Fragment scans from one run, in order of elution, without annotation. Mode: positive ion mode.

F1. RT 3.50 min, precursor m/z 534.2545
Mass | 125.061 | 143.069 | 187.112 | 205.121 | 215.107 | 233.120 | 251.129 | 259.097 | 413.176 | 453.174
RA | 45 | 72 | 40 | 50 | 38 | 63 | 100 | 38 | 94 | 37

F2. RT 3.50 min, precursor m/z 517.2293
Mass | 137.058 | 143.072 | 145.097 | 233.115 | 251.131 | 266.145 | 306.089 | 337.106 | 355.121 | 413.180
RA | 54 | 50 | 36 | 52 | 31 | 34 | 30 | 100 | 45 | 35

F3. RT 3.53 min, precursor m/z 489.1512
Mass | 93.070 | 121.100 | 177.053 | 178.073 | 229.088 | 242.081 | 245.100 | 480.143 | 487.203 | 489.156
RA | 18 | 14 | 30 | 13 | 14 | 100 | 14 | 19 | 13 | 17

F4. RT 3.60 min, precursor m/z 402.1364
Mass | 85.028 | 105.034 | 127.040 | 203.028 | 235.073 | 269.089 | 277.089 | 278.092 | 298.088 | 350.113
RA | 20 | 42 | 39 | 21 | 31 | 100 | 17 | 29 | 54 | 39

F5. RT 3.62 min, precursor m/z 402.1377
Mass | 105.034 | 143.003 | 158.997 | 235.074 | 269.087 | 270.086 | 278.093 | 298.086 | 350.111 | 392.675
RA | 15 | 16 | 21 | 33 | 100 | 15 | 26 | 34 | 54 | 21

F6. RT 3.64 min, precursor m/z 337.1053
Mass | 204.115 | 288.084 | 296.088 | 304.132 | 317.119 | 319.038 | 319.097 | 321.244 | 324.113 | 337.105
RA | 8 | 10 | 9 | 9 | 12 | 12 | 9 | 9 | 9 | 100

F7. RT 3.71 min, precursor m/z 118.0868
Mass | 87.007 | 118.086
RA | 13 | 100

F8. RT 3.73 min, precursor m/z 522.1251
Mass | 230.045 | 231.053 | 233.117 | 244.142 | 259.050 | 273.084 | 274.072 | 275.073 | 478.137 | 522.126
RA | 3 | 10 | 3 | 2 | 4 | 3 | 100 | 16 | 3 | 41

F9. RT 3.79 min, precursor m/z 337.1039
Mass | 135.082 | 145.056 | 146.176 | 175.041 | 200.027 | 270.109 | 296.135 | 316.124 | 325.073 | 337.108
RA | 6 | 6 | 6 | 6 | 6 | 5 | 6 | 5 | 6 | 100

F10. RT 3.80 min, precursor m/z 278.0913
Mass | 105.072 | 119.050 | 133.066 | 179.025 | 189.128 | 235.053 | 235.075 | 256.098 | 269.087 | 278.092
RA | 33 | 34 | 38 | 31 | 44 | 57 | 100 | 38 | 61 | 48

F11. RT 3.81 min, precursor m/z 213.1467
Mass | 84.962 | 102.968 | 125.984 | 137.020 | 149.940 | 153.162 | 162.010 | 194.162 | 196.128 | 213.147
RA | 11 | 8 | 10 | 6 | 7 | 8 | 15 | 6 | 8 | 100

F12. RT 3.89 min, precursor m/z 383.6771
Mass | 354.671 | 360.674 | 361.175 | 368.671 | 369.174 | 369.677 | 374.672 | 375.172 | 376.682 | 383.677
RA | 1 | 2 | 1 | 5 | 2 | 2 | 11 | 5 | 2 | 100

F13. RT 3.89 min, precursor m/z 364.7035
Mass | 86.097 | 136.078 | 145.026 | 204.137 | 211.140 | 242.118 | 334.175 | 339.165 | 354.179 | 363.119
RA | 100 | 14 | 7 | 7 | 7 | 10 | 7 | 9 | 12 | 8

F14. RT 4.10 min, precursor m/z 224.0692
Mass | 83.086 | 87.046 | 109.102 | 141.957 | 174.985 | 182.988 | 190.024 | 190.048 | 199.997 | 224.069
RA | 8 | 7 | 9 | 7 | 9 | 7 | 16 | 12 | 8 | 100

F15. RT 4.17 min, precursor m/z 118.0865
Mass | 118.087 | 118.123
RA | 100 | 32

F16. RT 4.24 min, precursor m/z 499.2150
Mass | 147.121 | 231.137 | 249.153 | 285.102 | 327.108 | 353.153 | 395.173 | 413.180 | 414.185 | 499.215
RA | 3 | 8 | 4 | 3 | 4 | 5 | 11 | 94 | 19 | 100

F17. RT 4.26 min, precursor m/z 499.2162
Mass | 133.103 | 147.081 | 219.176 | 231.143 | 311.129 | 395.178 | 413.179 | 414.180 | 447.233 | 499.215
RA | 6 | 6 | 6 | 9 | 5 | 10 | 100 | 6 | 5 | 92

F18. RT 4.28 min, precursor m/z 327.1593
Mass | 165.071 | 215.067 | 219.082 | 239.061 | 271.097 | 272.101 | 285.114 | 292.233 | 297.094 | 327.162
RA | 19 | 17 | 17 | 28 | 19 | 26 | 34 | 17 | 19 | 100

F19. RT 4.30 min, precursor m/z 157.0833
Mass | 106.992 | 121.102 | 125.002 | 129.061 | 133.975 | 134.009 | 136.067 | 142.987 | 144.062 | 157.084
RA | 7 | 8 | 16 | 14 | 7 | 10 | 8 | 9 | 25 | 100

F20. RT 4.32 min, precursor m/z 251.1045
Mass | 95.085 | 97.063 | 98.974 | 124.992 | 177.007 | 199.081 | 208.088 | 209.089 | 217.083 | 251.102
RA | 9 | 10 | 10 | 12 | 11 | 45 | 100 | 10 | 12 | 28

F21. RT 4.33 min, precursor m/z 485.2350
Mass | 161.135 | 179.143 | 267.127 | 313.135 | 341.201 | 381.188 | 382.192 | 399.199 | 400.205 | 485.234
RA | 2 | 2 | 2 | 4 | 2 | 8 | 2 | 60 | 11 | 100

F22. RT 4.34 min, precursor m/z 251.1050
Mass | 161.015 | 178.081 | 185.084 | 190.080 | 199.081 | 207.015 | 208.086 | 217.091 | 233.084 | 237.030
RA | 6 | 9 | 5 | 11 | 62 | 6 | 100 | 29 | 6 | 7

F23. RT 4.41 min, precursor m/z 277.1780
Mass | 147.914 | 175.148 | 191.031 | 220.188 | 229.998 | 234.953 | 245.049 | 254.078 | 257.138 | 277.176
RA | 10 | 10 | 9 | 10 | 12 | 16 | 13 | 10 | 10 | 100

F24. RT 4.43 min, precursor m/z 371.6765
Mass | 326.657 | 328.157 | 328.651 | 340.663 | 341.166 | 349.666 | 350.170 | 362.668 | 363.170 | 371.677
RA | 5 | 6 | 3 | 6 | 3 | 12 | 7 | 7 | 4 | 100

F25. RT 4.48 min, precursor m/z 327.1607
Mass | 121.066 | 203.038 | 231.098 | 241.051 | 254.085 | 257.085 | 263.007 | 282.153 | 297.113 | 325.167
RA | 89 | 70 | 59 | 86 | 69 | 91 | 89 | 57 | 57 | 100

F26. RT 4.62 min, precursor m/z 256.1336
Mass | 105.034 | 135.081 | 185.098 | 205.055 | 217.053 | 227.069 | 229.046 | 234.947 | 252.952 | 256.137
RA | 60 | 100 | 16 | 19 | 22 | 18 | 47 | 31 | 16 | 79

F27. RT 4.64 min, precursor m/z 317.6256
Mass | 155.055 | 187.068 | 204.091 | 220.095 | 234.091 | 238.102 | 243.097 | 252.103 | 283.105 | 295.114
RA | 25 | 29 | 37 | 24 | 34 | 28 | 36 | 26 | 100 | 23

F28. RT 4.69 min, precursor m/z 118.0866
Mass | 79.051 | 118.088
RA | 6 | 100

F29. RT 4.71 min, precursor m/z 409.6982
Mass | 130.066 | 171.050 | 181.029 | 199.080 | 332.164 | 345.188 | 379.651 | 388.894 | 401.718 | 409.697
RA | 16 | 5 | 4 | 5 | 5 | 4 | 5 | 4 | 5 | 100

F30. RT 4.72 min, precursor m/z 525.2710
Mass | 133.100 | 137.096 | 159.028 | 176.152 | 179.142 | 259.205 | 277.217 | 278.218 | 294.150 | 409.705
RA | 7 | 9 | 4 | 4 | 5 | 12 | 100 | 13 | 4 | 6

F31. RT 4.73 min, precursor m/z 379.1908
Mass | 95.084 | 122.077 | 159.009 | 177.027 | 185.047 | 322.143 | 331.199 | 337.070 | 377.112 | 379.189
RA | 13 | 14 | 100 | 12 | 12 | 11 | 20 | 32 | 14 | 29

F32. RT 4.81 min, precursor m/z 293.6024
Mass | 147.093 | 155.043 | 175.046 | 175.126 | 244.101 | 251.073 | 252.152 | 260.092 | 269.081 | 282.094
RA | 18 | 20 | 20 | 20 | 24 | 51 | 30 | 19 | 40 | 100

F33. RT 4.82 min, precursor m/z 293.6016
Mass | 137.054 | 145.040 | 167.102 | 181.055 | 194.060 | 205.048 | 231.052 | 251.060 | 251.993 | 282.095
RA | 18 | 12 | 13 | 19 | 15 | 13 | 15 | 28 | 13 | 100

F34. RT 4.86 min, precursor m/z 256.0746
Mass | 128.061 | 195.139 | 202.037 | 205.047 | 212.034 | 227.037 | 229.047 | 243.068 | 244.078 | 252.958
RA | 38 | 31 | 31 | 47 | 43 | 35 | 100 | 31 | 37 | 53

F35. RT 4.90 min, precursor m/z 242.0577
Mass | 145.067 | 173.067 | 183.086 | 185.156 | 189.052 | 190.020 | 200.976 | 214.034 | 222.076 | 227.039
RA | 52 | 59 | 53 | 52 | 100 | 62 | 60 | 52 | 59 | 57

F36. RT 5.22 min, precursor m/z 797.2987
Mass | 395.076 | 395.167 | 396.079 | 396.171 | 397.171 | 410.100 | 425.121 | 426.125
RA | 5 | 100 | 1 | 21 | 3 | 1 | 24 | 5

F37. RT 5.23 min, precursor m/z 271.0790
Mass | 180.022 | 233.039 | 233.233 | 241.047 | 251.039 | 252.059 | 254.047 | 256.272 | 257.067 | 260.077
RA | 15 | 83 | 31 | 20 | 36 | 100 | 15 | 16 | 43 | 37

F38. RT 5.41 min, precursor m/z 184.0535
Mass | 125.029 | 133.041 | 141.960 | 161.018 | 161.038 | 165.067 | 170.002 | 170.042 | 179.046 | 182.050
RA | 9 | 15 | 12 | 9 | 42 | 14 | 8 | 100 | 58 | 55

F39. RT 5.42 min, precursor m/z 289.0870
Mass | 161.038 | 175.040 | 187.040 | 211.074 | 229.085 | 251.067 | 257.065 | 266.071 | 275.076 | 285.044
RA | 7 | 13 | 6 | 6 | 23 | 10 | 29 | 81 | 100 | 8

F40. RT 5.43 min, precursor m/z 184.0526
Mass | 133.043 | 141.962 | 152.030 | 155.088 | 157.067 | 159.970 | 161.034 | 170.042 | 179.048 | 182.052
RA | 8 | 7 | 23 | 10 | 13 | 15 | 100 | 87 | 56 | 17

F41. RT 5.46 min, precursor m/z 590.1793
Mass | 229.086 | 257.067 | 266.071 | 275.075 | 303.055 | 362.101 | 371.106 | 380.110 | 476.140 | 477.143
RA | 19 | 22 | 52 | 25 | 16 | 21 | 72 | 29 | 100 | 25

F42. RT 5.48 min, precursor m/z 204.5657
Mass | 138.034 | 143.023 | 160.016 | 161.034 | 173.047 | 183.040 | 191.988 | 192.037 | 193.058 | 194.056
RA | 23 | 21 | 34 | 44 | 36 | 34 | 22 | 86 | 100 | 21

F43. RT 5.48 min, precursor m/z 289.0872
Mass | 175.037 | 187.037 | 211.076 | 229.086 | 251.066 | 257.065 | 266.070 | 267.070 | 275.076 | 285.046
RA | 7 | 6 | 6 | 23 | 12 | 25 | 83 | 5 | 100 | 6

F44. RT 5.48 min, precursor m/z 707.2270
Mass | 251.068 | 252.071 | 266.072 | 269.078 | 275.077 | 371.110 | 476.140 | 477.141 | 479.145 | 480.152
RA | 100 | 14 | 4 | 25 | 3 | 7 | 15 | 3 | 20 | 6

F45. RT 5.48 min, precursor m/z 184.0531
Mass | 152.033 | 153.065 | 159.968 | 161.037 | 161.976 | 170.042 | 173.048 | 179.046 | 181.953 | 182.052
RA | 18 | 12 | 14 | 100 | 11 | 70 | 18 | 39 | 12 | 33

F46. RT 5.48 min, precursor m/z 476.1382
Mass | 229.085 | 230.093 | 251.069 | 252.074 | 257.060 | 266.069 | 269.080 | 362.104 | 371.104 | 380.106
RA | 31 | 7 | 100 | 5 | 3 | 9 | 28 | 3 | 11 | 3

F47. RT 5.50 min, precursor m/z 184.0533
Mass | 128.066 | 129.068 | 131.976 | 152.029 | 157.065 | 161.039 | 161.193 | 168.058 | 170.042 | 182.048
RA | 17 | 14 | 14 | 38 | 16 | 42 | 17 | 16 | 100 | 18

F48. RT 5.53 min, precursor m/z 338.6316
Mass | 98.973 | 158.012 | 169.085 | 176.022 | 203.023 | 221.029 | 235.087 | 245.139 | 261.063 | 337.103
RA | 29 | 34 | 15 | 27 | 29 | 14 | 20 | 22 | 51 | 100

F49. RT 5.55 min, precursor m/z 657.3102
Mass | 169.086 | 187.096 | 227.088 | 267.121 | 413.180 | 414.181 | 415.191 | 453.218 | 454.214 | 657.309
RA | 2 | 3 | 6 | 3 | 16 | 3 | 2 | 6 | 5 | 100

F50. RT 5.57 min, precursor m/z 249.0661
Mass | 120.059 | 169.037 | 188.022 | 197.028 | 227.091 | 228.047 | 229.027 | 233.040 | 235.054 | 238.060
RA | 28 | 27 | 56 | 97 | 41 | 35 | 100 | 31 | 34 | 60

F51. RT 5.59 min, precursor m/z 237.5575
Mass | 86.108 | 119.048 | 155.076 | 160.042 | 187.136 | 213.061 | 217.051 | 219.041 | 226.048 | 234.038
RA | 23 | 28 | 24 | 25 | 23 | 29 | 28 | 25 | 100 | 35

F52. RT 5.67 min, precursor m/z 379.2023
Mass | 120.045 | 177.053 | 225.105 | 230.082 | 239.119 | 240.125 | 335.139 | 350.163 | 377.112 | 379.201
RA | 9 | 6 | 11 | 6 | 6 | 10 | 5 | 11 | 5 | 100

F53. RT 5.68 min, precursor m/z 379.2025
Mass | 120.045 | 177.055 | 225.101 | 230.079 | 239.119 | 240.120 | 347.067 | 350.162 | 351.164 | 379.202
RA | 10 | 14 | 9 | 8 | 5 | 12 | 5 | 11 | 5 | 100

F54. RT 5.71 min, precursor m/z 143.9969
Mass | 84.959 | 104.007 | 109.027 | 113.964 | 121.895 | 122.020 | 143.997
RA | 28 | 5 | 11 | 8 | 7 | 100 | 16

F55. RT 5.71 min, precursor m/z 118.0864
Mass | 117.045 | 118.086 | 118.108 | 118.123
RA | 7 | 100 | 5 | 12

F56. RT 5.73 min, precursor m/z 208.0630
Mass | 143.996 | 147.021 | 162.007 | 176.043 | 184.967 | 185.048 | 186.968 | 194.049 | 200.048 | 208.061
RA | 22 | 29 | 23 | 36 | 33 | 100 | 22 | 81 | 38 | 80

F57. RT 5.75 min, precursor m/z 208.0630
Mass | 84.962 | 128.954 | 145.044 | 169.037 | 176.041 | 185.046 | 194.050 | 197.059 | 199.059 | 208.062
RA | 6 | 8 | 6 | 9 | 9 | 100 | 41 | 9 | 15 | 46

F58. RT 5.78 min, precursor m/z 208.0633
Mass | 152.064 | 176.043 | 185.049 | 194.054 | 196.050 | 197.054 | 200.028 | 200.050 | 206.061 | 208.064
RA | 4 | 8 | 100 | 81 | 5 | 9 | 6 | 8 | 4 | 52

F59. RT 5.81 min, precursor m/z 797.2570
Mass | 280.999 | 281.078 | 282.034 | 282.082 | 299.089 | 300.089 | 322.102 | 536.158 | 539.169 | 540.171
RA | 3 | 100 | 3 | 15 | 38 | 3 | 2 | 3 | 32 | 10

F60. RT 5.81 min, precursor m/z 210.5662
Mass | 153.070 | 176.043 | 185.046 | 194.052 | 196.769 | 197.056 | 199.050 | 203.077 | 206.052 | 208.061
RA | 7 | 10 | 100 | 97 | 9 | 26 | 10 | 7 | 9 | 24

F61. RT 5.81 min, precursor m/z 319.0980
Mass | 219.174 | 258.075 | 259.097 | 260.051 | 281.082 | 289.075 | 291.985 | 296.080 | 299.086 | 305.089
RA | 10 | 7 | 30 | 8 | 46 | 11 | 7 | 22 | 10 | 100

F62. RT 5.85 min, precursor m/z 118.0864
Mass | 97.000 | 118.087
RA | 11 | 100

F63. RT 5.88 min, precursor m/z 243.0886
Mass | 97.992 | 131.977 | 170.042 | 171.083 | 175.041 | 189.059 | 198.077 | 227.061 | 227.208 | 232.931
RA | 22 | 20 | 23 | 20 | 100 | 56 | 19 | 26 | 19 | 20

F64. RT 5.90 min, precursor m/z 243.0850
Mass | 131.047 | 159.040 | 161.058 | 173.063 | 175.039 | 189.048 | 201.058 | 202.078 | 213.057 | 227.071
RA | 100 | 44 | 32 | 47 | 65 | 64 | 64 | 33 | 50 | 51

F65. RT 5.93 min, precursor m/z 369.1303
Mass | 121.071 | 143.003 | 176.940 | 201.075 | 202.039 | 273.059 | 314.035 | 329.884 | 367.175 | 369.125
RA | 17 | 15 | 15 | 18 | 18 | 17 | 16 | 13 | 14 | 100

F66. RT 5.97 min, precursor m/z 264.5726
Mass | 162.193 | 198.955 | 226.037 | 234.039 | 235.037 | 241.061 | 244.034 | 246.027 | 250.063 | 253.069
RA | 28 | 25 | 34 | 65 | 48 | 49 | 59 | 26 | 84 | 100

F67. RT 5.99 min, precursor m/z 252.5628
Mass | 162.074 | 203.024 | 214.930 | 217.026 | 226.034 | 233.757 | 234.045 | 235.036 | 245.050 | 250.061
RA | 20 | 31 | 19 | 22 | 100 | 18 | 48 | 41 | 45 | 30

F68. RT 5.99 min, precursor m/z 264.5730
Mass | 204.025 | 211.010 | 226.032 | 234.043 | 237.066 | 241.056 | 245.058 | 250.061 | 253.068 | 262.074
RA | 22 | 23 | 61 | 28 | 26 | 100 | 55 | 23 | 74 | 28

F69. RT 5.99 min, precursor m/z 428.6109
Mass | 306.022 | 343.049 | 359.080 | 387.049 | 389.124 | 395.074 | 396.064 | 402.077 | 403.082 | 417.103
RA | 9 | 8 | 22 | 13 | 39 | 20 | 13 | 24 | 11 | 100

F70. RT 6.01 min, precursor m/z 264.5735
Mass | 203.030 | 216.973 | 217.030 | 221.023 | 226.031 | 226.745 | 232.047 | 235.032 | 241.063 | 244.033
RA | 47 | 36 | 60 | 28 | 57 | 30 | 29 | 58 | 100 | 74

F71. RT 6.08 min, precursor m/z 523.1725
Mass | 259.098 | 260.096 | 261.106 | 265.083 | 266.088 | 281.078 | 296.080 | 299.087 | 416.119 | 521.153
RA | 5 | 4 | 6 | 100 | 17 | 26 | 6 | 11 | 4 | 4

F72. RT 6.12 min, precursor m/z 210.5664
Mass | 141.068 | 167.037 | 176.043 | 177.042 | 185.047 | 188.055 | 194.052 | 197.057 | 199.058 | 208.066
RA | 8 | 14 | 94 | 6 | 100 | 9 | 32 | 7 | 10 | 20

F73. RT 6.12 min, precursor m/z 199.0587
Mass | 158.970 | 167.045 | 174.972 | 176.015 | 176.042 | 185.047 | 192.984 | 194.051 | 197.058 | 199.060
RA | 15 | 12 | 67 | 13 | 65 | 100 | 14 | 71 | 12 | 12

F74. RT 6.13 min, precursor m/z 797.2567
Mass | 281.080 | 282.081 | 283.086 | 299.047 | 299.088 | 300.094 | 322.102 | 539.168 | 540.176 | 753.018
RA | 100 | 19 | 4 | 4 | 38 | 7 | 3 | 20 | 7 | 3

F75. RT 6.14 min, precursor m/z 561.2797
Mass | 81.032 | 141.053 | 163.151 | 243.173 | 259.097 | 303.194 | 304.150 | 333.012 | 364.860 | 411.065
RA | 18 | 20 | 21 | 66 | 84 | 100 | 23 | 15 | 17 | 17

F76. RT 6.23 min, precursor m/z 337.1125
Mass | 125.016 | 126.018 | 127.016 | 139.034 | 160.088 | 163.032 | 281.081 | 288.904 | 301.909 | 337.117
RA | 28 | 3 | 3 | 3 | 3 | 3 | 2 | 2 | 2 | 100

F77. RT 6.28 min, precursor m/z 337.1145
Mass | 103.073 | 191.014 | 259.100 | 268.053 | 268.109 | 278.900 | 287.931 | 294.919 | 306.891 | 312.917
RA | 74 | 97 | 85 | 100 | 88 | 79 | 91 | 82 | 79 | 100

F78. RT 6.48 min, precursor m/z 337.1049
Mass | 85.104 | 117.998 | 145.055 | 257.883 | 278.923 | 297.894 | 314.929 | 330.925 | 335.214 | 337.104
RA | 7 | 6 | 7 | 6 | 6 | 7 | 10 | 9 | 12 | 100

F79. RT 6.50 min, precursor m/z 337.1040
Mass | 149.094 | 224.904 | 278.201 | 296.096 | 308.897 | 312.903 | 315.075 | 330.032 | 335.227 | 337.107
RA | 8 | 9 | 12 | 13 | 8 | 14 | 8 | 11 | 15 | 100

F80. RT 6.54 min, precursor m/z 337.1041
Mass | 137.052 | 208.109 | 225.019 | 243.082 | 276.912 | 281.079 | 308.910 | 326.928 | 335.126 | 337.104
RA | 9 | 9 | 9 | 8 | 14 | 9 | 11 | 10 | 8 | 100

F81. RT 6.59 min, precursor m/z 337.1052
Mass | 111.115 | 115.969 | 201.060 | 259.998 | 269.915 | 294.923 | 312.928 | 314.091 | 314.926 | 337.103
RA | 10 | 10 | 10 | 10 | 11 | 14 | 19 | 15 | 14 | 100

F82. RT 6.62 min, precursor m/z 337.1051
Mass | 204.917 | 238.097 | 312.928 | 314.049 | 315.107 | 315.906 | 325.092 | 334.091 | 335.228 | 337.104
RA | 12 | 8 | 13 | 11 | 13 | 8 | 7 | 8 | 8 | 100

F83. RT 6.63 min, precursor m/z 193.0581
Mass | 135.044 | 161.035 | 170.041 | 171.006 | 176.051 | 178.055 | 180.781 | 183.087 | 187.061 | 190.060
RA | 68 | 53 | 47 | 32 | 29 | 76 | 35 | 30 | 100 | 32

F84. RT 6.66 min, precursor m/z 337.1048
Mass | 110.068 | 159.118 | 211.953 | 214.916 | 250.042 | 287.069 | 294.858 | 304.056 | 317.924 | 326.921
RA | 56 | 83 | 63 | 65 | 58 | 54 | 50 | 79 | 60 | 100

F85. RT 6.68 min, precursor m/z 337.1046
Mass | 177.035 | 195.052 | 268.952 | 283.904 | 291.051 | 291.166 | 308.905 | 314.917 | 316.905 | 337.105
RA | 7 | 14 | 7 | 14 | 7 | 8 | 12 | 9 | 9 | 100

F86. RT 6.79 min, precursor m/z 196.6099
Mass | 152.030 | 161.037 | 170.039 | 172.019 | 174.972 | 177.800 | 179.046 | 182.056 | 191.056 | 193.059
RA | 56 | 90 | 99 | 23 | 94 | 22 | 100 | 77 | 24 | 56

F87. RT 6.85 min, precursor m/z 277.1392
Mass | 99.978 | 109.101 | 117.995 | 156.036 | 217.038 | 229.991 | 234.953 | 253.020 | 257.965 | 277.140
RA | 16 | 14 | 20 | 33 | 12 | 20 | 21 | 12 | 13 | 100

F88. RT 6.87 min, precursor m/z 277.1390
Mass | 149.016 | 156.039 | 211.985 | 215.088 | 216.941 | 229.941 | 248.944 | 252.944 | 253.084 | 277.138
RA | 14 | 17 | 10 | 9 | 11 | 15 | 9 | 11 | 10 | 100

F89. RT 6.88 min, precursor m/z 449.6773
Mass | 155.083 | 252.097 | 265.087 | 273.109 | 291.136 | 307.068 | 327.252 | 382.882 | 413.974 | 449.675
RA | 15 | 15 | 15 | 12 | 12 | 14 | 14 | 17 | 16 | 100

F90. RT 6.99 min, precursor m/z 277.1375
Mass | 119.089 | 121.100 | 131.002 | 156.034 | 229.994 | 234.947 | 254.959 | 265.089 | 275.177 | 277.140
RA | 10 | 12 | 10 | 14 | 27 | 19 | 15 | 9 | 10 | 100

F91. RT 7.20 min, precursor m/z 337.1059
Mass | 137.007 | 195.056 | 200.838 | 232.994 | 281.160 | 299.902 | 308.909 | 324.129 | 325.190 | 337.103
RA | 7 | 12 | 12 | 7 | 9 | 10 | 11 | 8 | 12 | 100

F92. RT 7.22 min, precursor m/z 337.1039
Mass | 119.091 | 133.085 | 167.138 | 229.082 | 240.947 | 261.214 | 296.918 | 300.177 | 310.890 | 337.107
RA | 10 | 9 | 10 | 8 | 8 | 9 | 9 | 10 | 10 | 100

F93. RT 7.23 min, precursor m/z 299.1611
Mass | 141.093 | 187.037 | 223.084 | 227.079 | 231.110 | 243.100 | 269.928 | 276.938 | 284.927 | 299.164
RA | 14 | 94 | 11 | 12 | 17 | 52 | 14 | 11 | 12 | 100

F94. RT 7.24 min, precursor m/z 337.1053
Mass | 95.086 | 134.109 | 140.071 | 272.883 | 286.906 | 287.163 | 310.915 | 315.103 | 330.916 | 337.105
RA | 9 | 9 | 9 | 11 | 14 | 10 | 9 | 9 | 9 | 100

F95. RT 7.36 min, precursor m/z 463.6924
Mass | 76.039 | 84.046 | 130.049 | 282.105 | 383.154 | 426.179 | 459.212 | 460.219 | 461.225 | 463.694
RA | 14 | 57 | 50 | 12 | 17 | 24 | 27 | 12 | 13 | 100

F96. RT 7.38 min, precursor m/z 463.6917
Mass | 84.045 | 130.051 | 131.053 | 243.046 | 252.101 | 273.101 | 426.186 | 459.215 | 460.225 | 463.690
RA | 23 | 26 | 7 | 7 | 8 | 9 | 9 | 7 | 8 | 100

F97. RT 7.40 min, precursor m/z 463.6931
Mass | 130.051 | 177.037 | 252.097 | 399.668 | 402.669 | 431.189 | 447.686 | 455.193 | 459.218 | 463.694
RA | 47 | 20 | 26 | 35 | 23 | 20 | 25 | 23 | 36 | 100

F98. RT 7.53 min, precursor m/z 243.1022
Mass | 85.097 | 115.054 | 146.077 | 170.040 | 173.052 | 188.074 | 190.074 | 190.998 | 201.050 | 233.085
RA | 78 | 72 | 75 | 92 | 97 | 89 | 86 | 100 | 83 | 78

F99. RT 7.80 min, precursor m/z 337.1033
Mass | 98.983 | 137.134 | 154.945 | 229.101 | 250.962 | 280.933 | 281.901 | 304.921 | 312.914 | 335.153
RA | 83 | 41 | 68 | 54 | 48 | 49 | 49 | 48 | 48 | 100

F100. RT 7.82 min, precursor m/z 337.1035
Mass | 98.984 | 180.095 | 194.935 | 245.114 | 284.933 | 290.905 | 315.195 | 316.090 | 327.121 | 337.104
RA | 59 | 7 | 6 | 8 | 6 | 7 | 8 | 8 | 7 | 100

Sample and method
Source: Citrus sinensis
Acquired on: maXis 4G
Preparation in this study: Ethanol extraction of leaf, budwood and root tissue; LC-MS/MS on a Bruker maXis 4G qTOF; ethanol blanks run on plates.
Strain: Valencia scion
Genotype: rootstock Swingle
Disease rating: 3
Extract: ethanol
Material: Budwood
Setting: orchard grove
Project: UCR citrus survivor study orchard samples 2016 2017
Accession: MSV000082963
